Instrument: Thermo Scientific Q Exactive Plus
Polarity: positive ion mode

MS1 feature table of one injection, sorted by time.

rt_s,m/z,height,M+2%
11,114.0911,2.3e6,-
13,113.9635,1.6e6,-
15,98.5119,2.8e6,-
15,88.0756,2.0e6,-
15,158.9612,1.1e6,-
19,118.0860,2.9e6,-
29,114.0912,2.4e6,-
36,146.1650,1.8e6,-
38,129.1384,1.4e6,-
38,112.1119,7.8e5,-
39,423.9542,3.6e6,-
39,268.9476,1.6e6,-
39,426.9528,1.1e6,-
39,288.9557,1.0e6,-
39,270.9449,1.0e6,-
39,287.9591,9.1e5,-
39,355.9796,8.8e5,-
39,269.9483,8.7e5,-
39,402.9366,6.6e5,-
39,125.5296,5.4e5,-
39,164.0402,5.2e5,-
40,286.9581,2.4e6,-
40,145.0132,2.2e6,-
40,147.0304,2.2e6,-
40,400.9382,1.8e6,-
40,140.0274,1.5e6,-
40,114.0217,1.4e6,-
40,382.9276,1.3e6,43
40,187.0562,1.3e6,-
40,337.9689,1.1e6,-
40,104.0490,9.6e5,-
40,115.4946,8.3e5,-
40,441.9307,6.3e5,-
40,395.9596,6.0e5,-
40,338.9702,5.1e5,-
40,442.8775,3.2e6,25
40,330.9306,2.9e6,24
40,127.0026,2.7e6,-
40,398.9048,2.6e6,-
40,140.5258,2.5e6,-
40,439.9318,2.5e6,-
40,170.0460,2.5e6,-
40,156.0139,2.3e6,-
40,425.9519,2.3e6,-
40,245.9946,2.2e6,-
40,101.5274,2.2e6,-
40,313.9503,2.2e6,-
40,88.0231,2.0e6,-
40,414.8828,2.0e6,-
40,128.5193,2.0e6,-
40,137.0067,1.8e6,-
40,95.5454,1.6e6,-
40,309.9740,1.6e6,-
40,400.9024,1.5e6,-
40,124.4999,1.5e6,-
40,183.9628,1.4e6,-
40,116.0017,1.2e6,-
40,184.9595,1.2e6,-
40,399.9073,1.2e6,-
40,119.0138,1.1e6,-
40,325.9518,1.1e6,-
40,107.0007,1.0e6,-
40,111.5406,1.0e6,-
40,111.0056,1.0e6,-
40,136.5084,1.0e6,-
40,401.9392,1.0e6,-
40,269.0103,9.6e5,-
40,305.9618,9.5e5,-
40,348.9410,9.3e5,-
40,261.9699,9.2e5,-
40,227.9840,8.3e5,-
40,164.0666,7.5e5,-
40,103.5521,6.8e5,-
40,114.5582,6.6e5,-
40,572.8350,6.6e5,-
40,104.0301,6.6e5,-
40,202.9327,5.7e5,-
40,158.0119,5.1e5,-
40,80.9886,4.1e5,-
41,369.9240,3.5e6,-
41,346.9082,3.2e6,-
41,371.9570,2.9e6,24
41,312.9199,2.8e6,21
41,458.8552,2.6e6,-
41,344.8750,2.4e6,-
41,416.9157,2.4e6,37
41,424.9553,2.4e6,-
41,171.9915,2.2e6,-
41,142.0348,2.2e6,-
41,102.5354,2.0e6,-
41,171.0056,1.8e6,-
41,120.9806,1.7e6,-
41,100.5475,1.7e6,-
41,284.9252,1.7e6,-
41,556.8581,1.6e6,-
41,147.9895,1.6e6,-
41,243.9592,1.5e6,-
41,250.9385,1.4e6,-
41,124.0242,1.4e6,-
41,275.9875,1.4e6,-
41,106.0039,1.3e6,-
41,426.9000,1.3e6,-
41,165.0508,1.1e6,-
41,220.9432,1.1e6,-
41,302.9358,9.9e5,-
41,299.0036,9.8e5,-
41,126.9831,9.4e5,-
41,139.0177,9.2e5,-
41,92.9495,8.4e5,-
41,98.9752,8.2e5,-
41,387.9346,7.9e5,-
41,106.9631,7.3e5,-
41,276.1916,7.2e5,-
41,214.0045,5.7e5,-
41,156.5212,5.4e5,-
41,108.9619,5.3e5,-
41,158.1650,5.2e5,-
42,138.5812,1.8e6,-
42,149.9527,1.1e6,-
42,97.0283,8.8e5,-
42,221.1492,6.1e5,-
43,168.0766,3.0e6,-
43,161.1283,2.9e6,-
43,262.1396,2.2e6,-
43,201.0718,1.8e6,-
43,276.1551,1.7e6,-
43,279.1545,1.4e6,-
43,204.1341,1.2e6,-
43,134.0578,1.1e6,-
43,102.0912,8.6e5,-
43,160.0844,5.2e5,-
43,271.1036,4.3e5,-
44,84.9113,2.1e6,-
44,114.5889,1.0e6,-
44,86.9086,8.0e5,-
44,347.1212,6.5e5,-
45,152.0705,2.5e6,-
45,282.1199,1.2e6,-
45,239.1389,9.7e5,-
46,202.0196,3.8e6,-
46,122.5863,3.1e6,-
46,174.0246,2.2e6,-
46,189.1344,2.0e6,-
46,205.1545,2.0e6,-
46,241.0309,1.9e6,-
46,319.1609,1.8e6,-
46,99.5836,1.8e6,-
46,150.1123,1.6e6,-
46,203.1391,1.4e6,-
46,248.0876,1.0e6,-
46,336.1396,8.4e5,-
46,327.0074,4.8e5,-
46,259.0593,3.5e6,-
46,206.1385,3.4e6,-
46,201.9333,3.0e6,-
46,191.0660,2.8e6,-
46,132.1129,2.8e6,-
46,305.1341,2.4e6,-
46,322.2080,2.2e6,-
46,242.1133,1.7e6,-
46,215.0691,1.7e6,-
46,113.5867,1.6e6,-
46,194.1021,1.5e6,-
46,158.0923,1.5e6,-
46,204.0977,1.3e6,-
46,177.1231,1.2e6,-
46,217.0818,1.2e6,-
46,98.0599,1.1e6,-
46,180.0868,1.1e6,-
46,300.1550,1.0e6,-
46,303.0675,1.0e6,-
46,91.0519,9.2e5,-
46,192.1229,9.0e5,-
46,275.0713,5.2e5,-
46,305.1243,4.8e5,-
46,135.0417,4.3e5,-
47,221.1130,3.2e6,-
47,114.0548,3.2e6,-
47,289.1504,2.4e6,-
47,149.0575,2.3e6,-
47,164.0917,2.2e6,-
47,132.0653,2.1e6,-
47,229.1295,1.9e6,-
47,131.0337,1.7e6,-
47,136.5894,1.7e6,-
47,220.0815,1.6e6,-
47,85.0285,1.6e6,-
47,247.1399,8.8e5,-
47,350.0926,7.9e5,-
47,234.1082,7.6e5,-
47,208.1178,7.0e5,-
47,270.1182,6.9e5,-
47,207.0974,4.9e5,-
48,127.0500,3.4e6,-
48,129.0658,3.3e6,-
48,88.0757,2.5e6,-
48,249.0454,2.1e6,-
48,131.5422,1.9e6,-
48,320.1449,1.8e6,-
48,198.0969,1.8e6,-
